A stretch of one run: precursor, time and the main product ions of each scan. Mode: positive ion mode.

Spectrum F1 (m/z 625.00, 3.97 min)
mz:507.316; rel:100
mz:333.188; rel:66
mz:480.242; rel:56
mz:112.112; rel:48
mz:526.301; rel:48
mz:508.307; rel:43
mz:495.241; rel:38
mz:619.416; rel:38
mz:347.168; rel:36
mz:481.256; rel:33
mz:391.193; rel:28
mz:521.257; rel:27
mz:253.227; rel:23
mz:490.280; rel:20
mz:395.215; rel:17
mz:407.226; rel:16
mz:363.199; rel:16
mz:405.174; rel:16
mz:208.134; rel:14
mz:527.305; rel:13
mz:334.194; rel:12
mz:472.270; rel:12

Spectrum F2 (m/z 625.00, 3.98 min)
mz:507.316; rel:100
mz:480.242; rel:62
mz:333.189; rel:61
mz:481.259; rel:60
mz:347.168; rel:44
mz:112.113; rel:43
mz:495.242; rel:42
mz:508.310; rel:40
mz:526.302; rel:37
mz:619.416; rel:32
mz:391.194; rel:30
mz:395.216; rel:22
mz:363.199; rel:22
mz:405.175; rel:17
mz:490.280; rel:15
mz:407.226; rel:15
mz:208.134; rel:13
mz:521.257; rel:12
mz:91.055; rel:12
mz:84.960; rel:11
mz:253.228; rel:11
mz:482.265; rel:11

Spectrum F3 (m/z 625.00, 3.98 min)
mz:481.261; rel:100
mz:507.316; rel:86
mz:333.189; rel:58
mz:495.242; rel:45
mz:347.168; rel:42
mz:480.242; rel:41
mz:112.112; rel:37
mz:391.194; rel:32
mz:508.312; rel:29
mz:526.302; rel:24
mz:619.415; rel:24
mz:395.216; rel:22
mz:363.199; rel:21
mz:482.266; rel:19
mz:405.175; rel:15
mz:407.225; rel:13
mz:321.096; rel:11
mz:84.960; rel:10
mz:91.054; rel:10
mz:259.152; rel:10
mz:490.281; rel:10
mz:208.134; rel:9

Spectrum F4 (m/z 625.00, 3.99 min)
mz:481.262; rel:100
mz:507.316; rel:40
mz:333.189; rel:36
mz:495.242; rel:30
mz:347.168; rel:26
mz:391.194; rel:22
mz:482.266; rel:20
mz:112.112; rel:19
mz:508.313; rel:13
mz:480.242; rel:13
mz:363.199; rel:12
mz:619.415; rel:12
mz:395.215; rel:11
mz:526.302; rel:9
mz:405.174; rel:8
mz:407.225; rel:8
mz:321.096; rel:7
mz:133.085; rel:6
mz:497.237; rel:6
mz:496.245; rel:6
mz:334.193; rel:6
mz:259.153; rel:5

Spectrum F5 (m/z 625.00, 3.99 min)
mz:481.262; rel:100
mz:333.189; rel:28
mz:495.241; rel:25
mz:507.315; rel:21
mz:482.266; rel:20
mz:347.168; rel:16
mz:391.194; rel:14
mz:112.112; rel:11
mz:363.200; rel:8
mz:395.216; rel:7
mz:619.416; rel:7
mz:508.316; rel:6
mz:133.086; rel:6
mz:497.238; rel:5
mz:407.225; rel:5
mz:496.245; rel:5
mz:405.173; rel:5
mz:334.193; rel:5
mz:321.095; rel:4
mz:249.197; rel:4
mz:480.242; rel:4
mz:526.301; rel:3

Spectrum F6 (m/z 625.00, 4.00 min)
mz:481.262; rel:100
mz:333.189; rel:23
mz:495.242; rel:21
mz:482.266; rel:20
mz:507.315; rel:14
mz:347.169; rel:10
mz:391.194; rel:9
mz:112.112; rel:8
mz:363.200; rel:6
mz:497.237; rel:5
mz:133.087; rel:5
mz:395.216; rel:5
mz:619.415; rel:5
mz:496.245; rel:4
mz:508.318; rel:4
mz:334.193; rel:4
mz:483.267; rel:4
mz:407.225; rel:3
mz:249.197; rel:3
mz:481.485; rel:3
mz:321.095; rel:3
mz:405.175; rel:3

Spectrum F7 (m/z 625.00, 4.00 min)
mz:481.262; rel:100
mz:482.266; rel:20
mz:333.189; rel:17
mz:495.242; rel:15
mz:507.316; rel:14
mz:347.168; rel:7
mz:112.112; rel:6
mz:391.194; rel:6
mz:497.237; rel:5
mz:133.086; rel:5
mz:363.199; rel:5
mz:619.416; rel:4
mz:483.269; rel:4
mz:481.484; rel:4
mz:508.317; rel:3
mz:249.197; rel:3
mz:496.245; rel:3
mz:395.215; rel:3
mz:407.225; rel:3
mz:334.193; rel:3
mz:321.095; rel:3
mz:89.060; rel:3

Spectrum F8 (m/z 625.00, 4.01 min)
mz:481.262; rel:100
mz:482.266; rel:20
mz:507.316; rel:16
mz:495.242; rel:12
mz:333.189; rel:11
mz:347.168; rel:6
mz:497.237; rel:6
mz:112.112; rel:5
mz:363.199; rel:5
mz:391.194; rel:5
mz:619.416; rel:5
mz:133.086; rel:4
mz:508.318; rel:4
mz:483.268; rel:4
mz:481.484; rel:4
mz:249.197; rel:3
mz:321.096; rel:2
mz:89.060; rel:2
mz:407.225; rel:2
mz:459.280; rel:2
mz:377.214; rel:2
mz:496.245; rel:2

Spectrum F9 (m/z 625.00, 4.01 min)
mz:481.262; rel:100
mz:482.266; rel:21
mz:507.316; rel:16
mz:495.242; rel:10
mz:333.189; rel:7
mz:363.199; rel:6
mz:347.168; rel:6
mz:497.237; rel:5
mz:112.112; rel:5
mz:133.087; rel:5
mz:619.415; rel:5
mz:508.319; rel:4
mz:483.268; rel:4
mz:481.484; rel:4
mz:391.194; rel:4
mz:249.197; rel:3
mz:377.214; rel:3
mz:459.280; rel:2
mz:89.060; rel:2

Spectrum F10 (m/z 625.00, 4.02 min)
mz:481.263; rel:100
mz:482.267; rel:18
mz:507.315; rel:14
mz:495.242; rel:9
mz:363.199; rel:7
mz:347.168; rel:6
mz:497.236; rel:6
mz:133.086; rel:5
mz:112.112; rel:5
mz:619.415; rel:5
mz:333.188; rel:4
mz:483.273; rel:4
mz:391.194; rel:4
mz:508.318; rel:3
mz:249.197; rel:3
mz:377.213; rel:3
mz:459.280; rel:3
mz:89.060; rel:3

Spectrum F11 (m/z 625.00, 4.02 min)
mz:481.262; rel:100
mz:482.267; rel:18
mz:507.316; rel:12
mz:495.242; rel:9
mz:347.168; rel:6
mz:363.200; rel:6
mz:497.237; rel:6
mz:619.415; rel:5
mz:133.087; rel:5
mz:112.112; rel:5
mz:391.194; rel:4
mz:333.189; rel:3
mz:377.215; rel:3
mz:249.196; rel:3
mz:508.319; rel:3
mz:459.280; rel:3
mz:89.060; rel:3

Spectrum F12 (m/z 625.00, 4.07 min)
mz:481.263; rel:100
mz:482.266; rel:19
mz:507.316; rel:19
mz:249.197; rel:14
mz:495.242; rel:11
mz:112.112; rel:10
mz:336.226; rel:9
mz:619.415; rel:8
mz:497.237; rel:5
mz:133.087; rel:5
mz:508.319; rel:5
mz:167.118; rel:4
mz:70.066; rel:4
mz:483.268; rel:4
mz:156.139; rel:4
mz:450.213; rel:3
mz:565.284; rel:3
mz:255.244; rel:3
mz:84.960; rel:3
mz:481.485; rel:3
mz:321.096; rel:2
mz:459.280; rel:2

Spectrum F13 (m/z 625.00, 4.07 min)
mz:481.263; rel:100
mz:507.316; rel:40
mz:249.197; rel:29
mz:336.226; rel:28
mz:112.112; rel:27
mz:482.266; rel:20
mz:619.414; rel:20
mz:495.242; rel:13
mz:70.065; rel:11
mz:565.284; rel:11
mz:508.318; rel:9
mz:450.212; rel:8
mz:167.119; rel:8
mz:114.092; rel:7
mz:156.139; rel:7
mz:84.960; rel:7
mz:112.086; rel:6
mz:91.054; rel:6
mz:620.419; rel:6
mz:133.087; rel:6
mz:497.238; rel:6
mz:255.244; rel:6

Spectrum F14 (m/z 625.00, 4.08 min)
mz:336.226; rel:100
mz:481.262; rel:75
mz:112.112; rel:63
mz:507.316; rel:57
mz:249.197; rel:43
mz:619.415; rel:40
mz:565.283; rel:34
mz:70.065; rel:31
mz:450.212; rel:20
mz:114.091; rel:18
mz:337.229; rel:17
mz:112.086; rel:17
mz:84.960; rel:17
mz:482.266; rel:14
mz:391.195; rel:14
mz:279.094; rel:14
mz:91.055; rel:13
mz:495.244; rel:13
mz:167.119; rel:13
mz:201.048; rel:13
mz:254.198; rel:12
mz:508.317; rel:12

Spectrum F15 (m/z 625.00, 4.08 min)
mz:336.226; rel:100
mz:112.112; rel:49
mz:565.284; rel:31
mz:619.415; rel:25
mz:70.065; rel:23
mz:507.315; rel:22
mz:481.263; rel:21
mz:337.229; rel:19
mz:249.197; rel:17
mz:114.092; rel:17
mz:450.212; rel:15
mz:391.194; rel:13
mz:112.086; rel:12
mz:84.961; rel:11
mz:83.086; rel:11
mz:279.095; rel:10
mz:120.081; rel:10
mz:201.048; rel:10
mz:91.055; rel:9
mz:254.199; rel:8
mz:149.024; rel:8
mz:405.175; rel:8

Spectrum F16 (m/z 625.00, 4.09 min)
mz:336.227; rel:100
mz:112.113; rel:48
mz:565.283; rel:30
mz:619.415; rel:19
mz:337.228; rel:18
mz:70.066; rel:18
mz:450.213; rel:15
mz:114.092; rel:15
mz:391.193; rel:13
mz:120.081; rel:10
mz:201.048; rel:10
mz:188.144; rel:10
mz:84.960; rel:10
mz:279.094; rel:10
mz:507.315; rel:9
mz:91.054; rel:9
mz:248.165; rel:9
mz:566.286; rel:8
mz:249.196; rel:8
mz:481.264; rel:8
mz:83.086; rel:8
mz:112.086; rel:8

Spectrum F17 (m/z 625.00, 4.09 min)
mz:336.226; rel:100
mz:112.112; rel:63
mz:565.284; rel:40
mz:450.213; rel:20
mz:619.415; rel:19
mz:337.228; rel:17
mz:391.195; rel:16
mz:114.092; rel:15
mz:120.081; rel:15
mz:70.065; rel:13
mz:84.961; rel:13
mz:248.165; rel:12
mz:279.096; rel:12
mz:91.054; rel:11
mz:188.144; rel:11
mz:405.174; rel:11
mz:566.288; rel:10
mz:201.047; rel:10
mz:524.268; rel:10
mz:83.086; rel:8
mz:112.087; rel:7
mz:371.131; rel:7

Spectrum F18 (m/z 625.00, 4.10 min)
mz:336.226; rel:100
mz:112.112; rel:100
mz:565.284; rel:71
mz:450.213; rel:32
mz:391.194; rel:29
mz:120.081; rel:25
mz:619.414; rel:24
mz:524.270; rel:21
mz:84.960; rel:20
mz:337.228; rel:19
mz:248.165; rel:19
mz:91.054; rel:18
mz:566.289; rel:18
mz:405.174; rel:17
mz:279.095; rel:17
mz:114.092; rel:16
mz:201.048; rel:16
mz:188.144; rel:14
mz:70.066; rel:14
mz:606.383; rel:13
mz:149.024; rel:12
mz:83.086; rel:12

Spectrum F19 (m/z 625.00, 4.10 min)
mz:112.112; rel:100
mz:565.283; rel:73
mz:336.226; rel:50
mz:450.213; rel:36
mz:391.194; rel:34
mz:120.081; rel:27
mz:524.268; rel:27
mz:619.414; rel:24
mz:91.054; rel:23
mz:248.165; rel:20
mz:279.095; rel:20
mz:84.960; rel:20
mz:566.286; rel:18
mz:405.173; rel:17
mz:201.048; rel:16
mz:475.326; rel:15
mz:606.384; rel:14
mz:200.072; rel:13
mz:149.024; rel:13
mz:114.092; rel:12
mz:331.172; rel:12
mz:70.065; rel:11

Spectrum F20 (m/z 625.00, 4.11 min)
mz:112.112; rel:100
mz:565.284; rel:81
mz:391.194; rel:41
mz:450.212; rel:39
mz:619.415; rel:36
mz:524.268; rel:29
mz:120.081; rel:28
mz:475.325; rel:28
mz:91.055; rel:24
mz:566.287; rel:21
mz:248.165; rel:20
mz:336.225; rel:20
mz:84.960; rel:20
mz:405.173; rel:18
mz:606.383; rel:18
mz:279.094; rel:16
mz:539.267; rel:15
mz:149.024; rel:14
mz:620.417; rel:14
mz:283.157; rel:12
mz:201.046; rel:12
mz:331.173; rel:12

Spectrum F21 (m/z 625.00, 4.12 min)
mz:112.112; rel:100
mz:565.283; rel:77
mz:391.194; rel:54
mz:619.415; rel:52
mz:450.213; rel:37
mz:475.326; rel:35
mz:524.269; rel:32
mz:120.081; rel:30
mz:91.055; rel:22
mz:248.165; rel:21
mz:566.287; rel:19
mz:405.174; rel:19
mz:149.024; rel:18
mz:606.385; rel:17
mz:84.960; rel:17
mz:539.267; rel:17
mz:620.416; rel:17
mz:279.094; rel:17
mz:201.047; rel:17
mz:331.172; rel:13
mz:83.086; rel:13
mz:494.283; rel:11

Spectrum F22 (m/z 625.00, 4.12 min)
mz:112.112; rel:100
mz:565.284; rel:77
mz:391.193; rel:55
mz:619.414; rel:49
mz:475.326; rel:38
mz:120.081; rel:34
mz:450.211; rel:34
mz:524.267; rel:31
mz:248.165; rel:22
mz:91.055; rel:20
mz:566.286; rel:18
mz:539.267; rel:17
mz:84.960; rel:16
mz:149.024; rel:16
mz:279.095; rel:16
mz:405.175; rel:15
mz:620.415; rel:15
mz:201.047; rel:14
mz:606.385; rel:14
mz:83.086; rel:12
mz:494.285; rel:12
mz:331.173; rel:11

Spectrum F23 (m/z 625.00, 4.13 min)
mz:112.112; rel:100
mz:565.283; rel:82
mz:391.194; rel:51
mz:475.326; rel:42
mz:619.415; rel:41
mz:120.081; rel:39
mz:450.212; rel:35
mz:524.269; rel:33
mz:248.165; rel:25
mz:566.287; rel:23
mz:539.267; rel:22
mz:91.054; rel:17
mz:84.960; rel:15
mz:149.024; rel:14
mz:620.416; rel:14
mz:606.385; rel:12
mz:279.094; rel:12
mz:201.047; rel:12
mz:83.086; rel:11
mz:449.201; rel:10
mz:405.174; rel:10
mz:336.221; rel:10

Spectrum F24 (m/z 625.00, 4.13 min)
mz:565.283; rel:100
mz:112.112; rel:97
mz:120.081; rel:39
mz:475.326; rel:38
mz:391.194; rel:37
mz:450.212; rel:32
mz:524.268; rel:29
mz:248.165; rel:27
mz:566.287; rel:25
mz:539.267; rel:24
mz:619.414; rel:23
mz:84.960; rel:15
mz:91.055; rel:13
mz:279.095; rel:13
mz:149.024; rel:12
mz:201.048; rel:12
mz:606.385; rel:12
mz:449.199; rel:12
mz:336.218; rel:11
mz:303.177; rel:10
mz:83.086; rel:10
mz:476.329; rel:10

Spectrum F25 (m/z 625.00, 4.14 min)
mz:565.284; rel:100
mz:112.112; rel:87
mz:475.325; rel:41
mz:450.212; rel:31
mz:120.081; rel:31
mz:566.287; rel:27
mz:524.269; rel:27
mz:539.267; rel:26
mz:391.194; rel:25
mz:248.165; rel:22
mz:84.960; rel:15
mz:336.219; rel:14
mz:279.094; rel:14
mz:201.048; rel:13
mz:606.386; rel:13
mz:91.054; rel:13
mz:619.414; rel:12
mz:449.201; rel:11
mz:149.024; rel:10
mz:476.331; rel:10
mz:303.178; rel:10
mz:389.180; rel:9

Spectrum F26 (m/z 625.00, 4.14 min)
mz:565.283; rel:100
mz:112.112; rel:86
mz:475.325; rel:61
mz:450.212; rel:39
mz:539.267; rel:36
mz:524.268; rel:29
mz:120.081; rel:29
mz:566.288; rel:26
mz:391.194; rel:22
mz:279.095; rel:18
mz:303.178; rel:17
mz:84.961; rel:17
mz:248.166; rel:17
mz:606.383; rel:16
mz:461.273; rel:15
mz:336.219; rel:15
mz:449.200; rel:15
mz:476.328; rel:14
mz:91.054; rel:13
mz:201.047; rel:13
mz:149.024; rel:12
mz:451.217; rel:10

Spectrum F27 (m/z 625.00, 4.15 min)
mz:475.326; rel:100
mz:112.112; rel:96
mz:565.284; rel:79
mz:539.268; rel:49
mz:450.213; rel:48
mz:524.269; rel:45
mz:391.194; rel:27
mz:476.329; rel:25
mz:120.082; rel:24
mz:303.178; rel:24
mz:461.274; rel:23
mz:606.385; rel:21
mz:525.280; rel:20
mz:84.960; rel:20
mz:279.095; rel:19
mz:449.201; rel:19
mz:91.055; rel:18
mz:201.048; rel:17
mz:566.286; rel:17
mz:149.025; rel:16
mz:435.219; rel:14
mz:336.219; rel:13

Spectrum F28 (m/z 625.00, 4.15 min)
mz:475.326; rel:100
mz:112.112; rel:70
mz:524.268; rel:57
mz:539.268; rel:45
mz:450.213; rel:42
mz:525.282; rel:31
mz:565.284; rel:30
mz:303.179; rel:24
mz:476.329; rel:23
mz:391.193; rel:22
mz:449.200; rel:18
mz:606.384; rel:17
mz:461.275; rel:17
mz:84.960; rel:17
mz:91.054; rel:16
mz:361.248; rel:16
mz:435.221; rel:16
mz:279.095; rel:14
mz:201.047; rel:13
mz:120.081; rel:13
mz:149.024; rel:12
mz:540.268; rel:11

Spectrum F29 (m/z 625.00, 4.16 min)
mz:475.326; rel:100
mz:524.269; rel:93
mz:525.285; rel:82
mz:112.112; rel:77
mz:539.267; rel:58
mz:450.212; rel:47
mz:361.249; rel:31
mz:391.193; rel:31
mz:303.178; rel:28
mz:435.221; rel:25
mz:476.329; rel:24
mz:84.960; rel:20
mz:449.202; rel:19
mz:201.048; rel:19
mz:526.289; rel:18
mz:262.145; rel:18
mz:606.384; rel:18
mz:565.284; rel:17
mz:91.054; rel:17
mz:279.170; rel:17
mz:279.094; rel:16
mz:451.250; rel:14

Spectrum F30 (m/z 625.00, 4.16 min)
mz:525.287; rel:100
mz:524.268; rel:58
mz:112.113; rel:45
mz:475.326; rel:41
mz:539.268; rel:41
mz:450.212; rel:28
mz:526.291; rel:22
mz:361.249; rel:19
mz:303.178; rel:16
mz:435.221; rel:16
mz:391.193; rel:16
mz:451.249; rel:12
mz:449.200; rel:12
mz:262.146; rel:11
mz:84.960; rel:10
mz:279.171; rel:10
mz:540.268; rel:10
mz:279.095; rel:10
mz:476.330; rel:10
mz:606.385; rel:10
mz:201.047; rel:9
mz:133.087; rel:9

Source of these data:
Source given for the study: cover crops
Method: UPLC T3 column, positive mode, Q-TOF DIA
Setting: hydroponic
Material: root exudate
Study: CoverCrop RootExudates LCMS/MS DIA
Keywords: cover crops, root exudates
Accession: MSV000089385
